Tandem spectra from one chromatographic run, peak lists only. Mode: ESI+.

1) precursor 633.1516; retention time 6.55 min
223.0476 ... 7; 224.0488 ... 8; 225.0467 ... 4; 268.9809 ... 4; 286.9966 ... 6; 300.0542 ... 7; 301.0484 ... 5; 324.3530 ... 6; 352.3848 ... 5; 355.0576 ... 8; 356.0654 ... 7; 357.0618 ... 14; 359.0206 ... 7; 361.0154 ... 4; 372.0928 ... 4; 373.0938 ... 4; 631.4168 ... 5; 633.1501 ... 100

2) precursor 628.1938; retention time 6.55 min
73.0147 ... 9; 223.0463 ... 49; 224.0498 ... 12; 225.0283 ... 36; 226.0260 ... 5; 227.0134 ... 7; 266.9886 ... 13; 281.0380 ... 8; 284.9976 ... 40; 287.0010 ... 5; 299.0516 ... 43; 300.0534 ... 10; 341.0106 ... 8; 355.0606 ... 100; 356.0632 ... 31; 357.0564 ... 12; 359.0197 ... 17; 360.0233 ... 13; 361.0187 ... 7; 371.0962 ... 19; 429.0868 ... 8; 625.0364 ... 12

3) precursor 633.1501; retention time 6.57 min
167.0347 ... 2; 223.0480 ... 5; 224.0485 ... 5; 225.0278 ... 7; 227.0269 ... 2; 283.0384 ... 3; 284.9950 ... 7; 285.9966 ... 3; 286.9926 ... 5; 299.0520 ... 4; 300.0475 ... 2; 301.0535 ... 4; 343.0095 ... 3; 355.0620 ... 9; 356.0588 ... 6; 357.0612 ... 13; 358.0589 ... 3; 359.0177 ... 4; 361.0215 ... 4; 373.0932 ... 3; 631.4266 ... 2; 633.1511 ... 100

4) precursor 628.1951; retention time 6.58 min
149.0225 ... 8; 167.0334 ... 9; 223.0464 ... 45; 224.0516 ... 11; 225.0283 ... 21; 266.9844 ... 15; 281.0390 ... 15; 284.9996 ... 41; 286.0009 ... 8; 297.0729 ... 7; 299.0499 ... 56; 300.0489 ... 13; 301.0470 ... 11; 355.0608 ... 100; 356.0618 ... 42; 357.0611 ... 17; 359.0197 ... 21; 371.0939 ... 20; 372.0911 ... 10; 373.0851 ... 10; 429.0834 ... 8; 625.0372 ... 8

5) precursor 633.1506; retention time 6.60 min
73.0133 ... 3; 223.0493 ... 11; 224.0506 ... 6; 225.0419 ... 7; 226.0238 ... 3; 227.0218 ... 4; 284.9947 ... 4; 286.0001 ... 4; 286.9962 ... 6; 299.0506 ... 7; 300.0536 ... 5; 301.0461 ... 10; 355.0595 ... 13; 356.0616 ... 12; 357.0624 ... 20; 358.0592 ... 7; 359.0194 ... 3; 360.0185 ... 4; 361.0198 ... 10; 373.0901 ... 3; 631.4370 ... 3; 633.1494 ... 100

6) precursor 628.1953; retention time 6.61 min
149.0206 ... 7; 223.0477 ... 48; 224.0486 ... 14; 225.0269 ... 22; 226.0274 ... 7; 266.9893 ... 12; 281.0378 ... 13; 284.9972 ... 25; 286.0020 ... 15; 286.9964 ... 8; 297.0708 ... 8; 299.0509 ... 52; 300.0500 ... 21; 341.0092 ... 7; 355.0616 ... 100; 356.0620 ... 33; 357.0610 ... 18; 359.0213 ... 15; 360.0191 ... 8; 371.0971 ... 12; 372.0997 ... 11; 373.0835 ... 9

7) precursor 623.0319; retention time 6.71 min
125.9659 ... 5; 269.9250 ... 4; 287.9344 ... 5; 289.9313 ... 7; 290.9148 ... 5; 331.9428 ... 13; 351.9510 ... 8; 353.9464 ... 5; 373.9581 ... 4; 393.9636 ... 22; 395.9608 ... 5; 413.9703 ... 13; 415.9663 ... 14; 455.9831 ... 19; 457.9799 ... 8; 475.9903 ... 22; 477.9854 ... 37; 478.9828 ... 5; 540.0043 ... 100; 541.0062 ... 12; 558.0157 ... 33; 623.0317 ... 99

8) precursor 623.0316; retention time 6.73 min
269.9236 ... 6; 287.9345 ... 4; 289.9311 ... 6; 290.9162 ... 4; 291.9282 ... 4; 311.9367 ... 5; 331.9450 ... 12; 333.9372 ... 4; 351.9513 ... 9; 353.9474 ... 4; 373.9549 ... 4; 393.9633 ... 21; 413.9716 ... 14; 415.9668 ... 12; 455.9838 ... 20; 457.9783 ... 4; 475.9895 ... 23; 477.9853 ... 38; 540.0033 ... 89; 541.0071 ... 9; 558.0151 ... 32; 623.0306 ... 100

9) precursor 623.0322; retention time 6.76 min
125.9661 ... 5; 269.9246 ... 5; 289.9308 ... 6; 331.9429 ... 11; 333.9407 ... 4; 351.9518 ... 8; 353.9485 ... 5; 393.9633 ... 21; 413.9709 ... 11; 415.9655 ... 12; 455.9835 ... 18; 457.9800 ... 6; 475.9907 ... 21; 477.9856 ... 36; 540.0041 ... 90; 541.0049 ... 10; 558.0154 ... 31; 623.0320 ... 100

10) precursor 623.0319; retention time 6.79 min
289.9312 ... 6; 311.9377 ... 4; 331.9422 ... 11; 351.9529 ... 6; 353.9456 ... 4; 393.9642 ... 19; 413.9705 ... 12; 415.9654 ... 14; 455.9823 ... 17; 457.9814 ... 5; 475.9896 ... 20; 477.9863 ... 34; 478.9809 ... 4; 540.0037 ... 90; 541.0089 ... 10; 558.0151 ... 29; 623.0317 ... 100

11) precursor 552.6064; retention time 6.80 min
197.0625 ... 5; 268.2876 ... 5; 282.3045 ... 7; 283.2493 ... 9; 296.3192 ... 51; 297.3172 ... 8; 300.3146 ... 6; 325.1563 ... 6; 534.5965 ... 9; 535.5975 ... 7; 550.6270 ... 95; 552.6074 ... 100

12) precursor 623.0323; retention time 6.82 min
125.9656 ... 4; 289.9308 ... 7; 331.9447 ... 9; 351.9512 ... 7; 353.9477 ... 4; 393.9646 ... 20; 413.9713 ... 14; 415.9669 ... 12; 455.9844 ... 17; 457.9789 ... 6; 475.9892 ... 20; 477.9862 ... 35; 540.0037 ... 91; 541.0087 ... 10; 558.0161 ... 29; 623.0319 ... 100

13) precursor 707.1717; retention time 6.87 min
124.9736 ... 2; 184.0541 ... 100; 185.0566 ... 7; 223.0457 ... 4; 224.0472 ... 3; 225.0397 ... 2; 285.9998 ... 3; 299.0524 ... 5; 300.0542 ... 4; 301.0466 ... 5; 343.0040 ... 3; 355.0620 ... 7; 356.0625 ... 3; 357.0610 ... 9; 358.0686 ... 3; 359.0275 ... 3; 360.0223 ... 3; 361.0223 ... 8; 431.0802 ... 3; 566.5552 ... 2; 705.4616 ... 3; 707.1705 ... 69

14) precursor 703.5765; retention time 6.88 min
149.0218 ... 5; 167.0356 ... 5; 184.0543 ... 100; 185.0580 ... 5; 223.0481 ... 15; 225.0293 ... 6; 281.0366 ... 5; 285.0012 ... 12; 297.0733 ... 4; 299.0525 ... 17; 300.0506 ... 4; 301.0468 ... 5; 341.0109 ... 4; 355.0615 ... 34; 356.0611 ... 12; 357.0569 ... 6; 359.0210 ... 15; 360.0230 ... 5; 371.0941 ... 8; 372.0923 ... 4; 429.0841 ... 8; 430.0815 ... 4

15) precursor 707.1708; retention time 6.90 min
73.0142 ... 2; 184.0545 ... 48; 185.0582 ... 6; 223.0483 ... 8; 224.0468 ... 5; 225.0309 ... 3; 268.9845 ... 2; 284.9977 ... 4; 299.0518 ... 9; 300.0502 ... 2; 301.0478 ... 4; 355.0626 ... 12; 356.0617 ... 10; 357.0591 ... 10; 358.0591 ... 5; 359.0232 ... 4; 360.0200 ... 2; 361.0204 ... 7; 372.0906 ... 2; 431.0801 ... 2; 692.6538 ... 2; 707.1719 ... 100

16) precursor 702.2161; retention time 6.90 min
73.0143 ... 8; 167.0341 ... 7; 184.0542 ... 100; 223.0472 ... 41; 224.0499 ... 8; 225.0280 ... 10; 281.0393 ... 8; 284.9966 ... 29; 299.0499 ... 40; 300.0499 ... 14; 341.0090 ... 12; 355.0610 ... 89; 356.0620 ... 32; 357.0607 ... 21; 359.0199 ... 46; 360.0215 ... 15; 371.0954 ... 17; 372.0939 ... 9; 373.0910 ... 9; 429.0849 ... 23; 430.0837 ... 10; 445.1183 ... 7

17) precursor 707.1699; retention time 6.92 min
184.0533 ... 44; 185.0596 ... 4; 223.0470 ... 5; 224.0480 ... 3; 225.0307 ... 4; 284.9967 ... 4; 285.9978 ... 4; 286.9956 ... 5; 299.0535 ... 5; 300.0516 ... 4; 301.0471 ... 7; 343.0031 ... 3; 355.0607 ... 13; 356.0592 ... 6; 357.0586 ... 10; 358.0595 ... 4; 359.0202 ... 4; 360.0205 ... 4; 361.0162 ... 5; 373.0906 ... 3; 431.0802 ... 4; 707.1708 ... 100

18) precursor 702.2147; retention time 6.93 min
167.0356 ... 8; 184.0538 ... 100; 223.0465 ... 34; 224.0491 ... 10; 225.0244 ... 13; 266.9842 ... 7; 281.0374 ... 7; 284.9976 ... 26; 299.0499 ... 42; 300.0508 ... 16; 301.0509 ... 10; 341.0078 ... 12; 355.0608 ... 86; 356.0626 ... 37; 357.0604 ... 19; 359.0187 ... 40; 360.0211 ... 15; 371.0934 ... 24; 373.0902 ... 8; 429.0840 ... 19; 430.0820 ... 11; 445.1166 ... 7

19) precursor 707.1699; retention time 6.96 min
73.0152 ... 3; 86.0664 ... 5; 167.0338 ... 4; 184.0541 ... 70; 185.0573 ... 9; 223.0486 ... 10; 225.0264 ... 4; 286.0000 ... 4; 299.0510 ... 10; 300.0507 ... 8; 301.0490 ... 6; 341.0095 ... 4; 355.0612 ... 9; 356.0603 ... 11; 357.0617 ... 24; 358.0569 ... 4; 359.0183 ... 6; 361.0220 ... 8; 373.0939 ... 4; 704.6052 ... 4; 705.5876 ... 4; 707.1699 ... 100

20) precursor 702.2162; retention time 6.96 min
167.0351 ... 5; 184.0536 ... 100; 185.0573 ... 5; 223.0481 ... 17; 224.0499 ... 9; 225.0294 ... 10; 266.9868 ... 6; 281.0387 ... 5; 282.2661 ... 5; 284.9963 ... 14; 286.0035 ... 5; 299.0530 ... 25; 301.0504 ... 4; 341.0112 ... 7; 355.0617 ... 41; 356.0640 ... 13; 357.0608 ... 5; 359.0218 ... 19; 360.0182 ... 5; 371.0923 ... 10; 429.0810 ... 7; 430.0797 ... 6

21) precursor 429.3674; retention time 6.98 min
95.0562 ... 19; 97.0729 ... 8; 107.0577 ... 8; 133.0777 ... 7; 135.0917 ... 8; 157.0799 ... 10; 159.0957 ... 16; 161.0712 ... 7; 175.0908 ... 22; 175.1277 ... 8; 184.8671 ... 7; 189.1058 ... 7; 203.1255 ... 6; 213.1437 ... 7; 235.2270 ... 6; 237.0952 ... 9; 303.2594 ... 7; 393.3472 ... 12; 394.3525 ... 7; 411.3536 ... 21; 412.3660 ... 10; 429.3664 ... 100

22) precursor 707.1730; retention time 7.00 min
154.1013 ... 3; 184.0539 ... 100; 185.0552 ... 6; 223.0481 ... 4; 225.0440 ... 3; 280.2491 ... 4; 355.0620 ... 3; 357.0571 ... 5; 361.0148 ... 3; 495.2666 ... 3; 496.2719 ... 3; 663.4498 ... 4; 664.4432 ... 3; 692.6593 ... 8; 703.5873 ... 3; 704.4966 ... 3; 704.5950 ... 5; 705.4573 ... 4; 705.5198 ... 4; 705.6100 ... 4; 707.1719 ... 37

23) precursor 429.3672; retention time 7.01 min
95.0559 ... 9; 107.0559 ... 8; 119.0590 ... 6; 133.0750 ... 7; 135.0930 ... 6; 137.1113 ... 6; 149.0703 ... 7; 158.0826 ... 7; 159.0959 ... 11; 161.0731 ... 8; 163.0891 ... 7; 163.1271 ... 6; 175.0923 ... 16; 187.1273 ... 7; 189.1044 ... 8; 201.1494 ... 7; 211.1320 ... 6; 393.3392 ... 9; 411.3531 ... 18; 412.3628 ... 8; 427.2948 ... 12; 429.3649 ... 100

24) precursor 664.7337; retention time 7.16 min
284.8088 ... 7; 352.3881 ... 24; 353.3894 ... 9; 383.2266 ... 4; 410.3714 ... 6; 437.1864 ... 5; 439.1999 ... 8; 440.2049 ... 7; 489.3505 ... 10; 490.3641 ... 5; 495.2595 ... 27; 496.2712 ... 7; 551.3276 ... 14; 607.3893 ... 9; 608.3898 ... 4; 609.4019 ... 6; 646.7264 ... 8; 661.4694 ... 29; 662.4691 ... 31; 664.7339 ... 100

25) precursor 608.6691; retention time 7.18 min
283.2515 ... 5; 296.3202 ... 19; 297.3220 ... 8; 352.3859 ... 20; 353.3840 ... 8; 355.0639 ... 5; 356.3833 ... 7; 421.2064 ... 4; 590.6566 ... 8; 606.4233 ... 5; 606.4637 ... 8; 606.6850 ... 15; 608.6713 ... 100

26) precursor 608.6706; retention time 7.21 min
296.3191 ... 29; 297.3221 ... 6; 300.3155 ... 4; 338.3760 ... 4; 352.3856 ... 27; 353.3944 ... 5; 356.3838 ... 5; 433.3049 ... 5; 590.6536 ... 9; 591.6793 ... 6; 605.4095 ... 5; 606.2941 ... 4; 606.6503 ... 4; 606.6940 ... 9; 608.6711 ... 100

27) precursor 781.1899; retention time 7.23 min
184.0563 ... 3; 223.0483 ... 9; 225.0276 ... 9; 226.0258 ... 3; 281.0356 ... 3; 284.9959 ... 6; 299.0518 ... 12; 300.0500 ... 7; 301.0461 ... 9; 355.0644 ... 17; 356.0612 ... 11; 357.0600 ... 21; 358.0587 ... 7; 359.0213 ... 5; 360.0207 ... 4; 361.0162 ... 6; 371.0966 ... 6; 373.0914 ... 6; 430.0826 ... 3; 431.0852 ... 6; 779.5820 ... 3; 781.1902 ... 100

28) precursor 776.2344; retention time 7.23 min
167.0337 ... 10; 223.0483 ... 30; 224.0466 ... 10; 225.0277 ... 14; 239.0786 ... 9; 284.9950 ... 13; 297.0706 ... 12; 299.0498 ... 46; 300.0524 ... 14; 341.0081 ... 10; 355.0615 ... 100; 356.0637 ... 43; 357.0607 ... 21; 359.0197 ... 35; 360.0228 ... 15; 361.0170 ... 11; 371.0930 ... 40; 372.0959 ... 10; 373.0861 ... 11; 429.0812 ... 20; 431.0829 ... 9; 445.1136 ... 10

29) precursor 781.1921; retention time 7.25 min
149.0212 ... 3; 223.0480 ... 8; 225.0338 ... 4; 283.0361 ... 3; 284.9967 ... 4; 285.9989 ... 4; 286.9953 ... 3; 299.0503 ... 11; 300.0508 ... 7; 301.0470 ... 6; 355.0616 ... 17; 356.0614 ... 13; 357.0590 ... 16; 358.0579 ... 6; 359.0191 ... 6; 360.0229 ... 3; 361.0187 ... 5; 371.0963 ... 6; 373.0899 ... 5; 430.0863 ... 3; 431.0834 ... 3; 781.1896 ... 100

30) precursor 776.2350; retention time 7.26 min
149.0219 ... 8; 167.0338 ... 10; 223.0475 ... 27; 225.0264 ... 12; 281.0380 ... 14; 284.9972 ... 24; 297.0714 ... 13; 299.0515 ... 42; 300.0525 ... 13; 341.0094 ... 8; 355.0627 ... 100; 356.0625 ... 33; 357.0575 ... 20; 359.0192 ... 40; 360.0205 ... 13; 361.0179 ... 7; 371.0945 ... 31; 372.0938 ... 12; 415.0308 ... 7; 429.0806 ... 24; 431.0806 ... 7; 445.1158 ... 10

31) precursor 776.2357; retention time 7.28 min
149.0220 ... 7; 167.0348 ... 9; 223.0484 ... 35; 225.0270 ... 13; 266.9852 ... 7; 281.0379 ... 15; 284.9994 ... 22; 297.0733 ... 12; 299.0512 ... 54; 300.0518 ... 15; 341.0072 ... 11; 355.0616 ... 100; 356.0625 ... 41; 357.0597 ... 20; 359.0194 ... 36; 360.0197 ... 12; 361.0185 ... 10; 371.0929 ... 28; 372.0962 ... 9; 373.0768 ... 7; 429.0823 ... 21; 445.1161 ... 7

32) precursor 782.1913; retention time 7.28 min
223.0469 ... 6; 224.0483 ... 4; 225.0459 ... 4; 285.0067 ... 3; 286.9944 ... 3; 299.0510 ... 7; 300.0501 ... 5; 301.0534 ... 6; 302.0480 ... 3; 343.0097 ... 4; 355.0612 ... 13; 356.0625 ... 13; 357.0610 ... 14; 358.0605 ... 10; 359.0161 ... 3; 359.0546 ... 3; 360.0194 ... 6; 371.0925 ... 4; 372.0958 ... 5; 373.0905 ... 3; 430.0815 ... 4; 782.1907 ... 100

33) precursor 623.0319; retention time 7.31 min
287.9376 ... 4; 289.9318 ... 7; 290.9146 ... 6; 329.9490 ... 5; 331.9446 ... 13; 333.9390 ... 5; 351.9511 ... 10; 353.9478 ... 5; 373.9585 ... 5; 393.9631 ... 25; 413.9709 ... 16; 415.9663 ... 12; 455.9834 ... 21; 457.9781 ... 6; 475.9885 ... 25; 477.9864 ... 40; 478.9830 ... 5; 540.0038 ... 100; 541.0074 ... 10; 558.0156 ... 32; 620.7073 ... 5; 623.0309 ... 100

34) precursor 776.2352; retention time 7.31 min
223.0468 ... 32; 224.0496 ... 16; 266.9789 ... 9; 281.0389 ... 13; 284.9985 ... 22; 285.9991 ... 13; 297.0709 ... 12; 299.0506 ... 52; 300.0512 ... 11; 301.0460 ... 11; 341.0106 ... 15; 355.0629 ... 100; 356.0627 ... 38; 357.0583 ... 16; 359.0214 ... 46; 360.0188 ... 17; 361.0187 ... 11; 371.0941 ... 35; 373.0832 ... 11; 429.0844 ... 18; 430.0823 ... 10; 445.1158 ... 8

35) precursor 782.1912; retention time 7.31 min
283.0351 ... 5; 300.0479 ... 6; 301.0492 ... 8; 323.1408 ... 5; 355.0657 ... 8; 356.0627 ... 14; 357.0622 ... 18; 372.0878 ... 5; 430.0824 ... 5; 720.6516 ... 6; 779.4374 ... 5; 779.5580 ... 6; 779.6030 ... 9; 780.6469 ... 7; 782.1901 ... 100

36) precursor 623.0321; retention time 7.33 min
125.9657 ... 5; 269.9231 ... 5; 274.9190 ... 4; 287.9362 ... 4; 289.9319 ... 5; 290.9146 ... 5; 291.9280 ... 4; 331.9456 ... 11; 351.9520 ... 8; 353.9469 ... 4; 393.9632 ... 21; 413.9718 ... 13; 415.9673 ... 13; 455.9827 ... 18; 457.9794 ... 5; 475.9905 ... 19; 477.9857 ... 39; 540.0040 ... 100; 541.0092 ... 10; 558.0153 ... 33; 620.7066 ... 4; 623.0319 ... 100

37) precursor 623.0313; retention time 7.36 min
269.9241 ... 4; 287.9357 ... 4; 289.9319 ... 7; 329.9456 ... 4; 331.9439 ... 11; 333.9401 ... 4; 351.9517 ... 9; 353.9453 ... 5; 393.9639 ... 21; 395.9619 ... 4; 413.9703 ... 15; 415.9657 ... 14; 455.9824 ... 20; 457.9795 ... 6; 475.9893 ... 20; 477.9858 ... 34; 478.9824 ... 5; 540.0043 ... 100; 541.0055 ... 10; 558.0153 ... 34; 620.7078 ... 5; 623.0316 ... 100

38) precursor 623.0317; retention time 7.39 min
289.9313 ... 5; 290.9166 ... 4; 309.9416 ... 4; 311.9376 ... 4; 331.9446 ... 13; 333.9411 ... 4; 351.9509 ... 8; 353.9477 ... 4; 373.9588 ... 4; 393.9638 ... 20; 395.9579 ... 4; 413.9711 ... 15; 415.9685 ... 13; 455.9831 ... 20; 457.9817 ... 7; 475.9909 ... 21; 477.9876 ... 38; 478.9848 ... 5; 540.0037 ... 93; 541.0078 ... 10; 558.0142 ... 30; 623.0315 ... 100

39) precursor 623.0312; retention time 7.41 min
269.9242 ... 5; 287.9357 ... 4; 289.9319 ... 6; 291.9255 ... 5; 331.9439 ... 8; 351.9519 ... 6; 353.9467 ... 4; 373.9580 ... 4; 393.9633 ... 19; 395.9588 ... 4; 413.9709 ... 13; 415.9663 ... 15; 455.9814 ... 21; 457.9787 ... 7; 475.9887 ... 24; 477.9852 ... 37; 478.9837 ... 4; 540.0037 ... 97; 541.0059 ... 11; 558.0150 ... 31; 620.7028 ... 4; 623.0319 ... 100

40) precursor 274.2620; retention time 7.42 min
88.0459 ... 20; 91.0235 ... 5; 100.0478 ... 5; 106.0587 ... 6; 212.2188 ... 6; 230.2325 ... 8; 256.2474 ... 13; 274.2614 ... 100

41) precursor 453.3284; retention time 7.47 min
187.0170 ... 100; 188.0217 ... 11; 205.0293 ... 6; 451.2186 ... 8; 453.3292 ... 15

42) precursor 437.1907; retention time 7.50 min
181.0605 ... 10; 221.0987 ... 6; 223.0797 ... 6; 251.1152 ... 6; 267.1049 ... 5; 435.2334 ... 11; 435.2724 ... 7; 435.3416 ... 5; 437.1896 ... 100

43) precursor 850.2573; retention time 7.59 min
149.0225 ... 7; 223.0491 ... 18; 225.0253 ... 12; 281.0380 ... 7; 284.9973 ... 21; 297.0717 ... 10; 299.0509 ... 29; 300.0506 ... 8; 341.0081 ... 7; 355.0622 ... 100; 356.0618 ... 31; 357.0624 ... 15; 359.0212 ... 34; 360.0209 ... 10; 361.0188 ... 7; 371.0938 ... 32; 372.0933 ... 12; 373.0797 ... 9; 429.0829 ... 25; 430.0854 ... 10; 431.0805 ... 7; 445.1158 ... 11

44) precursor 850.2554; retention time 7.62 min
149.0221 ... 8; 167.0342 ... 10; 223.0476 ... 23; 281.0387 ... 7; 284.9978 ... 19; 297.0701 ... 8; 299.0508 ... 39; 300.0476 ... 10; 341.0087 ... 7; 355.0614 ... 100; 356.0618 ... 33; 357.0592 ... 19; 359.0207 ... 34; 360.0225 ... 9; 361.0198 ... 9; 371.0928 ... 38; 372.0955 ... 15; 373.0880 ... 9; 429.0856 ... 22; 430.0830 ... 13; 431.0781 ... 7; 445.1144 ... 14

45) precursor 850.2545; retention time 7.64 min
223.0473 ... 21; 225.0263 ... 10; 281.0381 ... 10; 284.9981 ... 21; 297.0712 ... 8; 299.0508 ... 41; 300.0546 ... 8; 341.0087 ... 9; 355.0610 ... 100; 356.0620 ... 37; 357.0569 ... 18; 359.0212 ... 34; 360.0194 ... 10; 361.0218 ... 7; 371.0948 ... 38; 372.0926 ... 12; 373.0735 ... 8; 415.0321 ... 7; 429.0835 ... 21; 430.0845 ... 13; 431.0824 ... 8; 445.1146 ... 10

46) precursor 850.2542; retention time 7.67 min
149.0210 ... 6; 167.0345 ... 7; 223.0481 ... 17; 225.0253 ... 5; 281.0385 ... 10; 284.9984 ... 15; 297.0725 ... 6; 299.0495 ... 35; 300.0502 ... 9; 341.0077 ... 10; 355.0609 ... 100; 356.0636 ... 32; 357.0596 ... 20; 359.0214 ... 36; 360.0229 ... 11; 371.0926 ... 35; 372.0942 ... 16; 373.0868 ... 7; 429.0847 ... 20; 430.0844 ... 7; 431.0829 ... 6; 445.1149 ... 8

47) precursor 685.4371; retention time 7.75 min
235.1158 ... 5; 280.2526 ... 4; 431.2901 ... 4; 433.3055 ... 18; 437.2036 ... 4; 682.6034 ... 4; 683.6348 ... 4; 685.4368 ... 100

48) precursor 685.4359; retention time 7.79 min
265.2440 ... 4; 300.2795 ... 8; 354.2747 ... 4; 433.3056 ... 6; 434.3183 ... 4; 682.5828 ... 4; 683.4295 ... 5; 683.6320 ... 8; 685.4367 ... 100

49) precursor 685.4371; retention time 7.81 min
123.0983 ... 4; 207.0784 ... 4; 282.2642 ... 7; 433.3043 ... 7; 683.5620 ... 4; 683.6381 ... 4; 685.4354 ... 100

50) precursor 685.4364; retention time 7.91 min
353.2572 ... 4; 431.2908 ... 5; 682.6216 ... 4; 683.4523 ... 4; 683.6171 ... 7; 685.4393 ... 100

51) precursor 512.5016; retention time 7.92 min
64.9448 ... 6; 88.0459 ... 7; 123.0173 ... 6; 149.1106 ... 6; 226.2033 ... 10; 228.2165 ... 6; 255.2334 ... 13; 256.2500 ... 100; 257.2546 ... 15; 274.2638 ... 10; 283.2520 ... 86; 284.2546 ... 13; 311.2809 ... 6; 510.2354 ... 6; 512.5037 ... 89

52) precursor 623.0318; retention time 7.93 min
125.9666 ... 5; 204.9569 ... 4; 269.9257 ... 4; 274.9182 ... 4; 289.9310 ... 5; 290.9156 ... 5; 331.9443 ... 10; 333.9395 ... 4; 351.9520 ... 10; 353.9498 ... 6; 373.9588 ... 5; 393.9638 ... 20; 413.9715 ... 11; 415.9657 ... 13; 455.9839 ... 18; 475.9893 ... 22; 477.9864 ... 27; 540.0035 ... 92; 541.0071 ... 8; 558.0165 ... 23; 620.7068 ... 10; 623.0312 ... 100

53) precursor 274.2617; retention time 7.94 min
70.0324 ... 6; 88.0464 ... 7; 106.0581 ... 6; 212.2209 ... 8; 230.2343 ... 5; 254.2305 ... 11; 255.2379 ... 4; 256.2514 ... 20; 257.2566 ... 4; 274.2612 ... 100

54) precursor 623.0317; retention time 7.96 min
204.9557 ... 4; 269.9223 ... 5; 289.9317 ... 9; 290.9201 ... 4; 292.9083 ... 4; 309.9422 ... 5; 329.9492 ... 5; 331.9445 ... 15; 351.9529 ... 9; 353.9457 ... 5; 393.9646 ... 22; 413.9693 ... 16; 415.9675 ... 18; 455.9836 ... 21; 457.9777 ... 7; 475.9905 ... 22; 477.9859 ... 43; 540.0035 ... 100; 541.0062 ... 11; 558.0144 ... 38; 620.7108 ... 8; 623.0330 ... 98

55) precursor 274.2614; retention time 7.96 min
70.0335 ... 5; 88.0457 ... 17; 102.0635 ... 6; 106.0597 ... 9; 148.0584 ... 4; 254.2332 ... 15; 255.2359 ... 5; 256.2500 ... 23; 274.2608 ... 100

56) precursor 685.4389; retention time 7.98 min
197.0601 ... 4; 282.2672 ... 4; 323.1364 ... 4; 682.6346 ... 4; 683.3104 ... 5; 683.5669 ... 5; 685.4380 ... 100

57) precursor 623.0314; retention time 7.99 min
269.9217 ... 5; 289.9289 ... 8; 290.9163 ... 5; 311.9356 ... 4; 329.9478 ... 6; 331.9438 ... 13; 351.9525 ... 8; 353.9462 ... 5; 373.9555 ... 4; 393.9647 ... 21; 395.9573 ... 4; 413.9718 ... 11; 415.9672 ... 12; 455.9820 ... 20; 457.9808 ... 6; 475.9890 ... 21; 477.9853 ... 41; 540.0046 ... 100; 541.0057 ... 10; 558.0154 ... 30; 620.7067 ... 9; 623.0321 ... 99

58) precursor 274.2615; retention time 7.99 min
88.0434 ... 4; 106.0587 ... 6; 230.1246 ... 3; 254.2335 ... 12; 256.2490 ... 12; 272.2457 ... 4; 274.2601 ... 100

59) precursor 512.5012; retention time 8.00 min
228.2128 ... 9; 237.0972 ... 5; 251.0799 ... 5; 254.2271 ... 6; 256.2501 ... 100; 257.2534 ... 17; 282.2653 ... 6; 283.2503 ... 64; 284.2557 ... 14; 311.2915 ... 6; 509.2617 ... 8; 510.2607 ... 5; 510.4604 ... 6; 512.5013 ... 67

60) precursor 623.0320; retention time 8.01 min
269.9258 ... 6; 287.9355 ... 5; 289.9346 ... 8; 331.9432 ... 16; 333.9409 ... 6; 351.9505 ... 10; 352.9355 ... 4; 353.9460 ... 4; 393.9645 ... 22; 413.9707 ... 12; 414.9697 ... 4; 415.9673 ... 17; 455.9817 ... 17; 457.9808 ... 8; 475.9921 ... 25; 477.9859 ... 39; 478.9833 ... 5; 540.0045 ... 92; 541.0059 ... 11; 558.0142 ... 32; 620.7081 ... 12; 623.0328 ... 100

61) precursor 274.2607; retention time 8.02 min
88.0464 ... 13; 89.0471 ... 4; 100.0462 ... 5; 106.0577 ... 14; 230.1253 ... 5; 230.2347 ... 10; 254.2353 ... 11; 256.2513 ... 14; 274.2617 ... 100

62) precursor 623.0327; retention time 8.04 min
125.9667 ... 4; 287.9352 ... 4; 289.9336 ... 8; 290.9161 ... 5; 291.9288 ... 8; 331.9455 ... 12; 333.9439 ... 4; 351.9500 ... 7; 353.9442 ... 5; 373.9613 ... 5; 393.9643 ... 29; 413.9702 ... 17; 415.9649 ... 12; 455.9846 ... 21; 457.9775 ... 6; 475.9881 ... 21; 477.9859 ... 34; 540.0031 ... 98; 541.0052 ... 11; 558.0162 ... 29; 620.7074 ... 12; 623.0314 ... 100

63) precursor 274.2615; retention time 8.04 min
88.0460 ... 11; 102.0634 ... 6; 106.0590 ... 7; 212.2184 ... 5; 230.2345 ... 9; 254.2338 ... 8; 256.2505 ... 16; 257.2469 ... 5; 272.2477 ... 7; 274.2604 ... 100

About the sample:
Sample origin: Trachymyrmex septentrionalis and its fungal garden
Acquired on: impact HD
Chamber: top
Material: fungus garden
Extract: dichloromethane:methanol 2:1
Latitude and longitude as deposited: 34.92 N, 79.35 W
Dataset: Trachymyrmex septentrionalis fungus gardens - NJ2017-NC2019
